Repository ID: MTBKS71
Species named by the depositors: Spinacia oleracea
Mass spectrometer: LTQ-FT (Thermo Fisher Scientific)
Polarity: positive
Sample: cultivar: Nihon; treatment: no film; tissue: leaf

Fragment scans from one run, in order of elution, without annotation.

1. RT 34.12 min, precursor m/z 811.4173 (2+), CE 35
736.995 | 999;
680.471 | 654;
736.226 | 619;
679.764 | 410;
1164.429 | 234;
1165.479 | 200;
665.862 | 195;
723.034 | 189;
788.166 | 178;
666.537 | 172;
1222.463 | 137;
792.988 | 127;
1221.487 | 123;
1065.423 | 120;
727.793 | 97;
722.307 | 97;
1066.414 | 84;
793.967 | 80;
1166.403 | 74;
788.932 | 58;
308.190 | 53;
1223.577 | 52;
994.369 | 44;
439.212 | 35;
995.443 | 34;
728.538 | 34;
657.636 | 29;
1067.365 | 27

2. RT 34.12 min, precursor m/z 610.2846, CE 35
448.126 | 999;
397.224 | 940;
398.295 | 270;
577.219 | 239;
449.133 | 233;
195.112 | 174;
436.007 | 148;
365.213 | 130;
368.183 | 115;
578.316 | 94;
236.207 | 91;
366.254 | 43;
174.149 | 36;
434.094 | 32;
192.184 | 29;
592.232 | 28;
369.227 | 27;
224.144 | 25;
336.147 | 22;
348.186 | 20;
337.206 | 20

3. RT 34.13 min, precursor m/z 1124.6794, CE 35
1066.572 | 999;
1065.691 | 381;
1106.598 | 298;
995.551 | 94;
1105.649 | 79;
1067.578 | 63;
1038.563 | 61;
864.450 | 40;
1096.526 | 38;
994.589 | 26;
949.514 | 25;
899.580 | 23;
863.574 | 22;
1107.600 | 21

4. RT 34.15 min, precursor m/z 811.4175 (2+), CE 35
736.575 | 999;
680.030 | 651;
666.028 | 226;
1164.415 | 196;
722.610 | 183;
1165.488 | 160;
737.385 | 139;
680.820 | 135;
788.541 | 110;
1221.461 | 110;
1065.311 | 104;
1222.474 | 90;
787.704 | 74;
1066.426 | 61;
1166.519 | 54;
994.351 | 54;
793.307 | 46;
728.337 | 46;
667.150 | 40;
727.487 | 36;
723.489 | 36;
793.938 | 35;
308.115 | 26;
780.546 | 25;
1223.547 | 25;
681.449 | 24;
538.194 | 22;
792.686 | 20

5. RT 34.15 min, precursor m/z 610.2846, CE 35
448.193 | 999;
397.197 | 951;
398.204 | 259;
577.234 | 238;
449.188 | 223;
195.069 | 183;
365.215 | 138;
436.157 | 119;
368.140 | 115;
236.239 | 94;
578.213 | 84;
366.214 | 40;
437.169 | 34;
224.187 | 34;
336.157 | 32;
592.159 | 31;
174.064 | 30;
434.228 | 27;
348.238 | 25;
380.228 | 23;
192.129 | 22;
591.207 | 21;
196.195 | 21;
369.323 | 21

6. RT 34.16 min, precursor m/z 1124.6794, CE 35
1066.552 | 999;
1065.671 | 452;
1106.550 | 285;
995.548 | 81;
1105.590 | 69;
1067.553 | 66;
1038.556 | 55;
1096.556 | 39;
994.568 | 33;
864.431 | 31;
863.330 | 28;
949.541 | 24;
1107.548 | 24

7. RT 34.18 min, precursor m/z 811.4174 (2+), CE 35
736.588 | 999;
680.487 | 453;
679.807 | 377;
737.408 | 245;
666.084 | 217;
1164.439 | 211;
788.137 | 174;
722.651 | 163;
1165.477 | 147;
1221.435 | 105;
1065.361 | 89;
1222.490 | 86;
1066.396 | 67;
727.625 | 66;
794.050 | 45;
1166.483 | 45;
308.246 | 41;
788.990 | 41;
1223.437 | 40;
994.335 | 40;
666.981 | 39;
723.464 | 35;
793.381 | 35;
995.448 | 31;
792.757 | 28;
533.253 | 27;
780.079 | 24;
456.186 | 23

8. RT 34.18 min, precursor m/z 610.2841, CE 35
397.193 | 999;
448.118 | 977;
577.185 | 239;
398.232 | 225;
449.242 | 221;
195.064 | 166;
365.240 | 137;
436.099 | 124;
368.174 | 120;
236.121 | 94;
578.238 | 84;
366.203 | 48;
592.197 | 32;
174.181 | 30;
224.166 | 29;
434.206 | 28;
437.186 | 26;
369.217 | 25;
413.260 | 24;
404.143 | 24;
336.177 | 20;
348.211 | 20

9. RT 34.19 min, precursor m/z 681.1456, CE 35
329.098 | 999;
313.987 | 164;
352.967 | 34;
260.045 | 30

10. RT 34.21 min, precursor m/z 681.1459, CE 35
329.076 | 999;
314.068 | 166;
353.024 | 32;
260.145 | 32

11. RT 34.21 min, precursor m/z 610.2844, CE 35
448.208 | 999;
397.193 | 974;
398.197 | 228;
577.236 | 220;
449.293 | 199;
195.136 | 170;
365.157 | 141;
368.180 | 123;
436.242 | 115;
578.271 | 86;
236.218 | 82;
366.153 | 50;
174.161 | 32;
434.232 | 31;
369.266 | 28;
592.266 | 27;
224.267 | 26;
437.277 | 26;
336.261 | 25;
591.298 | 25;
192.240 | 24;
348.335 | 23

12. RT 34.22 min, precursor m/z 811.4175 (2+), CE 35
736.586 | 999;
680.076 | 646;
666.059 | 216;
1164.482 | 176;
737.418 | 172;
722.600 | 157;
1165.510 | 148;
788.141 | 130;
680.917 | 104;
1221.498 | 93;
793.487 | 84;
1065.285 | 81;
1222.438 | 80;
727.638 | 70;
1066.391 | 58;
994.391 | 45;
666.956 | 44;
789.025 | 39;
1166.481 | 35;
308.103 | 34;
995.428 | 34;
728.421 | 34;
723.429 | 33;
1223.475 | 27;
671.612 | 26;
713.994 | 22;
421.200 | 21;
456.135 | 20

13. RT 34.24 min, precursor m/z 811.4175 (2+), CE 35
736.941 | 999;
680.055 | 823;
736.221 | 457;
666.073 | 281;
1165.464 | 231;
680.899 | 219;
1164.466 | 205;
722.685 | 204;
788.473 | 148;
1066.393 | 108;
1222.424 | 105;
1065.361 | 104;
666.886 | 100;
1221.417 | 93;
787.710 | 91;
793.160 | 75;
1166.508 | 69;
737.815 | 57;
793.781 | 56;
308.101 | 54;
723.498 | 52;
727.587 | 50;
1223.425 | 44;
995.385 | 38;
994.321 | 38;
728.282 | 33;
657.514 | 30;
671.101 | 27

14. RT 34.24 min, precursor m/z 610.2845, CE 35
448.162 | 999;
397.163 | 999;
449.180 | 286;
398.153 | 284;
577.211 | 214;
195.110 | 170;
436.053 | 147;
365.142 | 126;
368.146 | 123;
236.225 | 90;
578.218 | 88;
366.208 | 58;
174.185 | 42;
592.236 | 39;
437.172 | 31;
224.197 | 31;
434.156 | 30;
369.175 | 28;
192.200 | 25;
380.224 | 22;
348.196 | 21;
196.160 | 20

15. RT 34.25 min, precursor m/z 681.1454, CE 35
329.056 | 999;
314.100 | 163;
353.106 | 37;
260.076 | 29;
313.340 | 20

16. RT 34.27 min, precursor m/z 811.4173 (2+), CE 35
736.543 | 999;
679.992 | 642;
666.080 | 241;
737.432 | 183;
1164.438 | 175;
788.004 | 145;
680.987 | 135;
1165.451 | 129;
722.982 | 127;
1222.439 | 106;
1221.434 | 97;
1065.411 | 95;
793.620 | 85;
722.284 | 83;
1066.402 | 67;
727.593 | 51;
994.333 | 49;
788.867 | 47;
792.863 | 45;
1166.459 | 35;
1223.529 | 33;
728.535 | 30;
995.445 | 28;
308.220 | 27;
667.054 | 24;
780.327 | 21

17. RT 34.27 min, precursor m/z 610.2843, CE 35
397.194 | 999;
448.149 | 957;
577.201 | 231;
398.233 | 218;
449.237 | 218;
195.102 | 179;
365.241 | 140;
436.083 | 119;
368.083 | 105;
578.288 | 89;
236.184 | 74;
366.188 | 53;
224.239 | 29;
592.221 | 28;
434.196 | 26;
336.161 | 26;
369.211 | 26;
591.284 | 22

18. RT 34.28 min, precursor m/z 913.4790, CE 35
781.458 | 999;
815.602 | 847;
557.506 | 630;
424.341 | 343;
895.114 | 314;
592.219 | 229;
667.409 | 218;
725.412 | 204;
573.461 | 157;
334.182 | 143;
615.415 | 115

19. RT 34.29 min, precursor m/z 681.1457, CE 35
329.070 | 999;
314.128 | 152;
353.064 | 32;
260.111 | 25

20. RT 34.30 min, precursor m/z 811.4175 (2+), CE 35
736.556 | 999;
680.407 | 433;
679.790 | 382;
666.048 | 200;
737.546 | 188;
1164.414 | 177;
1165.467 | 156;
788.043 | 135;
722.992 | 112;
722.253 | 98;
1222.444 | 94;
1065.466 | 84;
793.164 | 77;
1221.424 | 68;
727.630 | 67;
666.936 | 62;
1066.372 | 62;
994.376 | 41;
788.981 | 39;
1166.501 | 36;
995.471 | 35;
308.289 | 31;
793.830 | 30;
1223.544 | 27;
538.252 | 27;
657.692 | 24;
728.428 | 22;
780.267 | 22

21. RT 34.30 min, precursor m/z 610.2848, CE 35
448.176 | 999;
397.231 | 984;
577.258 | 233;
398.225 | 229;
449.241 | 200;
195.113 | 163;
365.250 | 142;
436.133 | 112;
368.196 | 108;
236.210 | 91;
578.276 | 82;
366.216 | 41;
174.150 | 39;
437.206 | 31;
434.191 | 29;
369.254 | 29;
336.204 | 25;
591.283 | 25;
592.247 | 24;
380.190 | 23;
224.262 | 23;
348.213 | 21

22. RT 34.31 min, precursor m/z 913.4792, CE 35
895.253 | 999;
875.775 | 834;
625.069 | 488;
600.511 | 303;
730.552 | 279;
765.294 | 210

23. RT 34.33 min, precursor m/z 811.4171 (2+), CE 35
736.960 | 999;
680.085 | 923;
736.264 | 579;
666.088 | 322;
722.620 | 239;
1164.433 | 210;
1165.444 | 205;
788.122 | 167;
681.015 | 161;
1221.447 | 128;
1222.494 | 113;
1066.388 | 97;
793.049 | 93;
1065.273 | 90;
789.047 | 78;
727.651 | 69;
1166.525 | 67;
308.219 | 56;
794.102 | 56;
723.344 | 54;
728.360 | 44;
994.433 | 43;
1223.465 | 42;
667.087 | 37;
780.305 | 31;
995.477 | 31;
714.336 | 26;
421.214 | 23

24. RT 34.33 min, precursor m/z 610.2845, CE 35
448.198 | 999;
397.168 | 922;
398.255 | 247;
449.203 | 234;
577.244 | 217;
195.121 | 177;
365.195 | 125;
436.110 | 122;
368.140 | 114;
578.199 | 107;
236.177 | 83;
366.233 | 55;
592.253 | 39;
174.111 | 35;
224.171 | 31;
591.162 | 30;
369.290 | 25;
348.301 | 24;
434.224 | 23;
196.194 | 21;
437.216 | 20

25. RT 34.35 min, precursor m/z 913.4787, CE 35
632.361 | 999;
652.560 | 734;
878.647 | 651;
854.514 | 305;
558.417 | 272;
333.134 | 268;
801.978 | 218;
851.381 | 202;
894.716 | 135

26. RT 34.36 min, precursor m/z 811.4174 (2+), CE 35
736.605 | 999;
680.369 | 507;
679.680 | 244;
737.498 | 193;
1164.453 | 172;
1165.454 | 159;
722.898 | 138;
788.387 | 137;
666.490 | 129;
665.811 | 99;
1222.505 | 92;
1221.428 | 88;
722.294 | 84;
1065.458 | 80;
793.572 | 67;
787.775 | 59;
727.627 | 49;
1066.406 | 44;
728.400 | 42;
994.301 | 40;
995.340 | 34;
681.402 | 33;
308.188 | 31;
1166.520 | 30;
1223.670 | 29;
789.135 | 22;
671.334 | 22;
1067.455 | 21

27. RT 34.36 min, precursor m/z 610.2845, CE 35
448.143 | 999;
397.178 | 966;
398.228 | 272;
449.146 | 252;
577.183 | 227;
195.109 | 182;
436.050 | 135;
365.223 | 129;
368.135 | 106;
236.147 | 100;
578.199 | 95;
366.218 | 40;
174.216 | 38;
348.162 | 34;
224.211 | 33;
192.183 | 33;
434.123 | 33;
437.090 | 31;
591.145 | 29;
369.272 | 29;
592.324 | 28;
413.285 | 25;
336.188 | 23

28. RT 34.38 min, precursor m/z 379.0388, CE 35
310.005 | 999;
310.954 | 888

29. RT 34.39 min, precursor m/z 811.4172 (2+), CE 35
736.924 | 999;
680.036 | 985;
736.238 | 732;
1164.392 | 289;
722.576 | 273;
666.083 | 271;
1165.488 | 254;
680.958 | 190;
788.449 | 179;
1222.472 | 145;
1221.461 | 139;
1065.367 | 130;
787.794 | 104;
727.653 | 99;
792.999 | 88;
1066.403 | 82;
666.953 | 62;
1166.597 | 61;
723.524 | 52;
793.785 | 52;
994.341 | 51;
671.136 | 47;
995.418 | 43;
728.325 | 42;
1223.433 | 40;
308.181 | 31;
737.881 | 28;
421.232 | 27

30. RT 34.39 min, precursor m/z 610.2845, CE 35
448.165 | 999;
397.210 | 932;
398.266 | 236;
449.228 | 208;
577.234 | 207;
195.101 | 177;
365.156 | 145;
436.077 | 124;
368.184 | 113;
236.198 | 88;
578.294 | 78;
366.166 | 51;
174.061 | 34;
437.205 | 27;
434.270 | 27;
196.089 | 26;
592.243 | 26;
348.270 | 25;
369.274 | 25;
413.282 | 22;
224.121 | 22;
404.140 | 20

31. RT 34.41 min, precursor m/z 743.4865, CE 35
693.609 | 999;
571.445 | 772;
655.826 | 440;
607.463 | 402;
608.302 | 215;
335.410 | 129;
497.607 | 129;
646.922 | 122;
609.322 | 95;
606.795 | 89;
684.358 | 89;
640.609 | 83;
311.307 | 83;
646.019 | 80;
730.884 | 69;
466.367 | 67;
665.790 | 63;
448.934 | 56;
697.309 | 54;
687.385 | 47;
333.315 | 47;
722.455 | 41;
694.263 | 38;
407.077 | 37;
586.350 | 36;
647.546 | 34;
244.142 | 33;
679.842 | 32

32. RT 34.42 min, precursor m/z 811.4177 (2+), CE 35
736.234 | 999;
736.845 | 951;
680.458 | 844;
679.700 | 646;
666.077 | 452;
1164.444 | 366;
722.599 | 320;
737.461 | 297;
1165.479 | 251;
788.430 | 206;
1221.472 | 204;
1065.418 | 187;
727.793 | 158;
1222.455 | 148;
793.097 | 142;
787.713 | 124;
1066.462 | 117;
994.374 | 91;
1166.471 | 84;
794.066 | 75;
666.966 | 68;
308.184 | 61;
995.384 | 59;
723.413 | 56;
1223.390 | 51;
681.422 | 44;
421.306 | 40;
538.373 | 37

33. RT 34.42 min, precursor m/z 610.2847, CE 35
448.209 | 999;
397.193 | 959;
398.196 | 267;
449.193 | 230;
577.231 | 216;
195.124 | 170;
436.102 | 123;
365.194 | 111;
368.176 | 99;
578.283 | 93;
236.215 | 77;
366.224 | 65;
174.175 | 41;
592.195 | 32;
369.253 | 26;
437.121 | 25;
380.177 | 24;
591.305 | 22;
413.326 | 21

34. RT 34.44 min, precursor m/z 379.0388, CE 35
310.947 | 999;
309.986 | 595

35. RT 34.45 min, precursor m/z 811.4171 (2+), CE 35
736.536 | 999;
679.775 | 403;
680.485 | 364;
788.123 | 209;
1164.447 | 199;
666.012 | 189;
737.387 | 178;
1165.459 | 159;
722.573 | 147;
1221.447 | 109;
1222.446 | 92;
1065.392 | 87;
793.001 | 85;
1066.412 | 60;
793.912 | 56;
994.378 | 53;
666.868 | 50;
727.829 | 46;
789.111 | 40;
1166.455 | 35;
308.271 | 34;
723.412 | 34;
671.122 | 30;
681.420 | 25;
1223.437 | 25;
727.196 | 24;
538.334 | 24;
995.485 | 23

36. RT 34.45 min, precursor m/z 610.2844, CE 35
448.131 | 999;
397.175 | 926;
398.315 | 246;
577.286 | 235;
449.244 | 229;
195.145 | 177;
436.172 | 137;
365.194 | 132;
368.219 | 108;
578.261 | 80;
236.206 | 79;
366.241 | 55;
591.232 | 39;
174.221 | 37;
437.191 | 33;
224.128 | 28;
434.227 | 23;
369.247 | 22;
592.273 | 21;
348.141 | 20

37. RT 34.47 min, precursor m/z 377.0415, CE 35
308.949 | 999;
307.987 | 552

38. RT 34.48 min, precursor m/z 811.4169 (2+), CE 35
736.628 | 999;
680.110 | 585;
737.519 | 223;
722.699 | 211;
666.081 | 196;
1164.490 | 188;
788.181 | 161;
1165.458 | 140;
680.947 | 116;
1222.434 | 103;
1065.391 | 90;
793.591 | 88;
1066.448 | 58;
1166.452 | 58;
727.995 | 55;
1221.295 | 54;
666.896 | 49;
788.922 | 43;
308.108 | 30;
723.490 | 30;
657.462 | 30;
995.278 | 27;
994.275 | 25;
792.712 | 25;
780.235 | 22;
1137.541 | 21;
671.214 | 20

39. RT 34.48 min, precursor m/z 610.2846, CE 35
448.181 | 999;
397.216 | 953;
449.222 | 244;
398.227 | 228;
577.221 | 223;
195.170 | 184;
365.211 | 137;
436.096 | 121;
368.206 | 120;
578.217 | 96;
236.214 | 94;
366.265 | 47;
174.174 | 37;
224.131 | 36;
434.166 | 32;
380.313 | 30;
369.301 | 29;
592.241 | 27;
437.096 | 26;
192.084 | 23;
413.264 | 22

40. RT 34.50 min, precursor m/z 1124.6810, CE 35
1066.607 | 999;
1065.763 | 448;
1106.610 | 246;
995.532 | 89;
1067.554 | 87;
1105.667 | 86;
1038.507 | 61;
994.511 | 41;
863.510 | 27;
1096.630 | 26;
864.504 | 26;
1107.608 | 24;
899.510 | 23;
949.568 | 22

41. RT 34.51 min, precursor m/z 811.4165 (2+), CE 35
736.575 | 999;
680.035 | 669;
1164.507 | 196;
737.447 | 181;
666.430 | 171;
1165.450 | 159;
680.903 | 157;
723.022 | 143;
665.757 | 112;
1221.466 | 105;
1065.393 | 100;
788.529 | 95;
1222.452 | 92;
722.329 | 88;
787.765 | 81;
1066.432 | 75;
793.130 | 66;
727.627 | 65;
793.862 | 60;
994.287 | 57;
308.128 | 41;
1166.524 | 41;
1223.414 | 36;
995.315 | 31;
728.418 | 22;
456.243 | 20

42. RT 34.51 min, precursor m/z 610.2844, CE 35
397.206 | 999;
448.198 | 944;
449.155 | 228;
398.234 | 223;
577.164 | 218;
195.085 | 166;
365.224 | 129;
368.228 | 115;
436.112 | 109;
578.204 | 82;
236.173 | 72;
366.211 | 48;
434.143 | 33;
336.161 | 26;
437.100 | 25;
192.157 | 24;
224.205 | 23;
348.196 | 23;
369.203 | 22;
592.214 | 22

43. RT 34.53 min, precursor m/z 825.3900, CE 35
794.853 | 999;
553.538 | 893;
684.001 | 691;
751.319 | 374;
694.917 | 339;
748.964 | 257;
807.308 | 233;
771.262 | 223;
796.442 | 219;
805.005 | 188;
680.271 | 180;
426.120 | 174;
693.860 | 169;
803.684 | 159;
789.170 | 154;
379.224 | 149;
701.680 | 144;
471.219 | 144;
425.131 | 134;
778.019 | 125;
776.372 | 124;
802.930 | 115;
660.082 | 104;
662.896 | 101;
535.378 | 99;
527.473 | 96;
702.901 | 94;
810.265 | 80

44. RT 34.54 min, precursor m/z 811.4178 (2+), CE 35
736.607 | 999;
680.036 | 659;
722.637 | 188;
737.440 | 165;
1164.492 | 157;
1165.453 | 152;
680.943 | 149;
666.506 | 134;
665.746 | 127;
788.173 | 127;
1222.432 | 90;
1221.453 | 88;
1065.400 | 87;
793.237 | 82;
727.703 | 62;
1166.398 | 56;
1066.416 | 55;
994.383 | 40;
723.435 | 38;
995.481 | 38;
308.273 | 33;
789.020 | 32;
728.382 | 30;
1223.428 | 29;
794.061 | 28;
780.233 | 22;
456.239 | 22;
658.060 | 21

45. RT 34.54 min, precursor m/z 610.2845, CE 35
448.201 | 999;
397.228 | 959;
449.181 | 242;
398.213 | 221;
577.225 | 217;
195.126 | 173;
365.204 | 135;
436.109 | 116;
368.100 | 96;
578.332 | 91;
236.126 | 90;
366.192 | 43;
434.205 | 32;
224.074 | 32;
369.279 | 31;
592.167 | 29;
437.170 | 28;
591.244 | 25;
336.173 | 25;
196.211 | 25;
337.218 | 23;
380.291 | 22

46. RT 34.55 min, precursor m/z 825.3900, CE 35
751.497 | 999;
680.782 | 302;
664.399 | 234;
684.434 | 228;
683.588 | 225;
435.493 | 207;
807.434 | 199;
621.485 | 184;
794.975 | 174;
300.307 | 167;
461.313 | 162;
788.653 | 162;
695.404 | 158;
441.355 | 158;
771.295 | 145;
748.260 | 142;
365.298 | 127;
427.020 | 110;
471.107 | 105;
789.371 | 105;
705.223 | 102;
425.167 | 94;
806.283 | 75;
639.223 | 70;
793.389 | 70;
678.273 | 62;
547.660 | 58;
808.349 | 53

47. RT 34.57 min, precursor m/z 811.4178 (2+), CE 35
736.687 | 999;
680.130 | 652;
737.452 | 348;
1165.462 | 223;
666.140 | 217;
680.906 | 202;
722.728 | 183;
1222.541 | 158;
788.188 | 157;
1164.451 | 144;
1066.391 | 98;
793.572 | 94;
1065.373 | 86;
727.998 | 84;
995.523 | 72;
1221.479 | 68;
667.034 | 68;
723.486 | 67;
1166.445 | 67;
789.079 | 65;
1223.522 | 42;
1067.275 | 38;
994.313 | 36;
308.282 | 35;
671.854 | 26;
764.575 | 24;
1359.620 | 22;
1137.516 | 21

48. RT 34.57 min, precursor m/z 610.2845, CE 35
448.179 | 999;
397.188 | 973;
398.216 | 249;
577.184 | 230;
449.169 | 216;
195.124 | 173;
365.224 | 138;
436.112 | 120;
368.150 | 112;
236.161 | 101;
578.203 | 90;
366.202 | 52;
174.112 | 33;
369.238 | 32;
592.331 | 29;
437.247 | 29;
434.167 | 29;
348.229 | 26;
224.223 | 24;
591.273 | 24;
404.299 | 24;
336.292 | 24;
192.149 | 23

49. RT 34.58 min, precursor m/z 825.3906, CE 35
694.861 | 999;
750.459 | 859;
793.818 | 637;
672.921 | 588;
753.969 | 508;
635.631 | 465;
683.263 | 448;
701.722 | 414;
525.498 | 414;
737.959 | 397;
396.123 | 396;
441.326 | 395;
810.513 | 389;
354.101 | 375;
752.015 | 368;
809.532 | 328;
528.800 | 320;
807.532 | 276;
781.252 | 245;
367.106 | 207;
535.341 | 203;
488.779 | 199;
802.107 | 198;
461.068 | 190;
450.462 | 190;
742.154 | 182;
626.547 | 164;
598.091 | 155

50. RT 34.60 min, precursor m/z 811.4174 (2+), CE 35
736.928 | 999;
680.412 | 726;
736.286 | 561;
679.743 | 434;
666.117 | 313;
1164.475 | 270;
722.659 | 251;
1165.482 | 222;
1065.345 | 148;
788.479 | 129;
1221.470 | 127;
1222.474 | 118;
793.111 | 109;
787.784 | 108;
1066.415 | 94;
727.631 | 86;
723.506 | 78;
1166.466 | 77;
794.048 | 69;
994.337 | 69;
666.926 | 57;
681.442 | 42;
728.544 | 40;
1223.481 | 39;
995.483 | 37;
1358.422 | 33;
308.173 | 33;
737.938 | 30

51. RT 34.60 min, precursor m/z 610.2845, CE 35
397.213 | 999;
448.164 | 990;
449.142 | 242;
577.223 | 232;
398.302 | 228;
195.177 | 189;
365.209 | 154;
436.127 | 113;
368.191 | 110;
236.187 | 94;
578.298 | 87;
366.253 | 48;
224.183 | 43;
348.175 | 36;
174.118 | 35;
434.135 | 31;
592.159 | 29;
369.259 | 25;
413.357 | 24;
591.171 | 23;
336.194 | 21;
437.152 | 21
